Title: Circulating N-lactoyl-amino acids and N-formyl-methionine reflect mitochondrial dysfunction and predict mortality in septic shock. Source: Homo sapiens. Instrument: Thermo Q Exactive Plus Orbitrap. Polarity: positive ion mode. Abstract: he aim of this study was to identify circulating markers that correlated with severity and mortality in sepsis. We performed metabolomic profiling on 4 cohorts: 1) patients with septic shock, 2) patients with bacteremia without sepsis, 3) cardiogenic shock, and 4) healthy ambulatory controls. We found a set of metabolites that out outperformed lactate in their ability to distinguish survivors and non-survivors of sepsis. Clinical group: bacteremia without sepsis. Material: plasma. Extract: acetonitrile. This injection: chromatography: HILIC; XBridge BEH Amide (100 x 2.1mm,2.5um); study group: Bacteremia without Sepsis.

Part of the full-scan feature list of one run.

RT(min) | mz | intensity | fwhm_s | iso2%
1.40 | 113.071 | 5.9e5 | 5 | -
1.40 | 122.071 | 5.8e5 | 5 | -
1.40 | 110.071 | 3.3e5 | 5 | -
1.43 | 90.091 | 9.2e5 | 5 | -
1.43 | 72.081 | 4.5e5 | 5 | -
1.43 | 86.097 | 1.9e5 | 5 | -
1.45 | 185.115 | 9.0e5 | 5 | -
1.45 | 369.352 | 6.8e5 | 4 | -
1.45 | 118.086 | 3.4e5 | 10 | -
1.45 | 874.785 | 2.7e5 | 4 | -
1.45 | 149.060 | 2.7e5 | 7 | -
1.45 | 228.196 | 2.1e5 | 5 | -
1.45 | 159.102 | 1.7e5 | 5 | -
1.45 | 141.091 | 1.5e5 | 6 | -
1.45 | 177.112 | 1.1e5 | 4 | -
1.47 | 284.116 | 9.2e5 | 5 | -
1.47 | 172.133 | 8.4e5 | 5 | -
1.47 | 285.124 | 7.9e5 | 5 | -
1.47 | 207.159 | 5.3e5 | 5 | -
1.47 | 142.123 | 4.4e5 | 5 | -
1.47 | 299.139 | 3.7e5 | 4 | -
1.47 | 130.086 | 3.3e5 | 5 | -
1.47 | 856.584 | 2.9e5 | 5 | -
1.47 | 279.232 | 2.4e5 | 5 | -
1.47 | 217.191 | 2.0e5 | 5 | -
1.47 | 146.060 | 1.8e5 | 13 | -
1.47 | 198.128 | 1.6e5 | 5 | -
1.47 | 128.107 | 1.6e5 | 8 | -
1.47 | 172.087 | 1.4e5 | 14 | -
1.47 | 295.227 | 1.2e5 | 5 | -
1.48 | 80.049 | 9.4e5 | 14 | -
1.48 | 846.636 | 4.8e5 | 6 | -
1.48 | 816.590 | 4.0e5 | 5 | -
1.48 | 191.164 | 3.4e5 | 5 | -
1.48 | 858.598 | 2.7e5 | 5 | -
1.48 | 227.164 | 2.7e5 | 5 | -
1.48 | 140.107 | 2.7e5 | 6 | -
1.48 | 98.984 | 2.7e5 | 5 | -
1.48 | 363.216 | 2.0e5 | 5 | -
1.50 | 848.652 | 9.6e5 | 9 | -
